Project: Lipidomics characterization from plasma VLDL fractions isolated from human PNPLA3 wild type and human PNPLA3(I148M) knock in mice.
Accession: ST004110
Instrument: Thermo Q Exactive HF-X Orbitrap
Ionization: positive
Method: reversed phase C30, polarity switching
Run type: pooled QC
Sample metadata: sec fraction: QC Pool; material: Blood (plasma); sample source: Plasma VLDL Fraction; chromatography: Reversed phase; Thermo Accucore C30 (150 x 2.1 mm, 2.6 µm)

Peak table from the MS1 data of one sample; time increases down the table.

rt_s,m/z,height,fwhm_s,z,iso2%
1057,262.113,2.2e5,46,-,-
1057,337.234,2.2e5,43,-,-
1059,564.533,1.0e6,117,-,-
1059,1027.914,2.7e5,9,1,-
1059,956.875,2.7e5,7,-,-
1060,230.124,4.8e5,426,-,-
1060,919.880,4.6e5,6,1,-
1061,753.614,2.9e5,15,-,-
1061,308.243,2.1e5,15,-,-
1064,241.202,2.6e5,34,-,-
1064,265.239,2.2e5,51,-,-
1065,965.864,3.6e5,12,1,-
1065,987.846,3.1e5,8,1,-
1065,248.045,2.5e5,16,-,-
1065,489.478,2.3e5,10,-,-
1065,592.588,2.3e5,27,-,-
1065,207.085,2.7e5,124,-,-
1065,260.135,2.7e5,40,-,-
1065,325.198,2.5e5,77,-,-
1065,432.280,2.2e5,11,-,-
1067,676.603,6.7e5,7,1,-
1067,457.277,3.2e5,199,-,-
1067,518.260,2.1e5,9,-,-
1068,618.561,3.0e5,10,-,-
1068,618.638,2.3e5,31,-,-
1069,582.564,2.2e5,15,-,-
1070,212.159,2.5e5,83,-,-
1071,226.099,2.3e5,46,-,-
1071,287.146,2.2e5,9,-,-
1072,305.029,2.3e5,56,-,-
1072,512.301,2.1e5,10,-,-
1072,313.162,2.1e5,28,-,-
1073,385.292,3.1e5,263,-,-
1073,265.091,2.8e5,41,-,-
1073,453.325,2.4e5,34,-,-
1073,619.528,2.3e5,3,-,-
1074,534.544,6.3e5,115,-,-
1074,409.198,2.4e5,41,-,-
1075,875.757,2.4e5,18,-,-
1077,1055.945,1.1e6,7,1,-
1077,1026.932,5.6e5,6,1,-
1077,1052.949,4.5e5,6,1,-
1077,1012.927,4.4e5,6,-,-
1077,1011.917,4.1e5,6,-,-
1077,744.593,3.9e5,6,1,-
1077,633.577,3.8e5,155,-,-
1077,749.550,3.5e5,5,-,-
1077,341.193,2.6e5,180,-,-
1077,257.161,2.3e5,49,-,-
1078,259.140,3.2e5,166,-,-
1078,290.234,2.5e5,216,-,-
1078,1025.934,2.3e5,5,-,-
1080,648.629,1.1e6,8,1,-
1080,670.608,5.5e5,5,-,-
1080,630.619,5.5e5,5,1,-
1080,369.298,3.0e5,253,-,-
1080,455.377,2.8e5,182,-,-
1080,327.178,2.1e5,29,-,-
1081,313.996,2.6e5,72,-,-
1081,215.220,2.2e5,48,-,-
1081,237.134,2.9e5,216,-,-
1081,987.846,2.7e5,7,1,-
1081,542.427,2.2e5,24,-,-
1082,355.282,9.5e5,364,-,-
1082,231.135,2.2e5,13,-,-
1083,965.865,2.8e5,21,-,-
1083,302.234,2.1e5,12,-,-
1084,381.150,2.3e5,42,-,-
1085,621.598,2.6e5,57,-,-
1085,393.333,2.2e5,13,-,-
1087,703.540,2.2e5,34,-,-
1088,714.688,4.1e5,8,-,-
1088,313.117,2.2e5,36,-,-
1088,587.501,2.1e5,4,-,-
1088,719.646,7.9e5,9,1,-
1088,697.661,4.3e5,6,1,-
1088,360.180,2.5e5,25,-,-
1088,248.045,2.3e5,15,-,-
1088,215.220,2.1e5,16,-,-
1088,287.147,2.1e5,30,-,-
1089,319.284,2.4e5,74,-,-
1090,622.614,6.1e5,6,1,-
1090,345.188,2.3e5,31,-,-
1091,604.603,5.1e5,6,-,-
1091,644.596,3.5e5,7,-,-
1093,295.188,2.5e5,73,-,-
1094,785.688,2.6e5,28,-,-
1094,504.497,2.2e5,6,-,-
1095,532.529,2.3e5,75,-,-
1096,732.547,2.4e5,14,-,-
1096,1042.927,2.3e5,14,-,-
1098,203.139,2.3e5,111,-,-
1098,214.050,2.3e5,41,-,-
1099,475.463,2.3e5,13,-,-
1100,837.683,3.4e5,7,-,-
1100,670.633,3.0e5,31,-,-
1100,309.131,2.4e5,17,-,-
1101,356.285,2.6e5,53,-,-
1101,339.177,2.5e5,87,-,-
1101,875.756,2.1e5,12,-,-
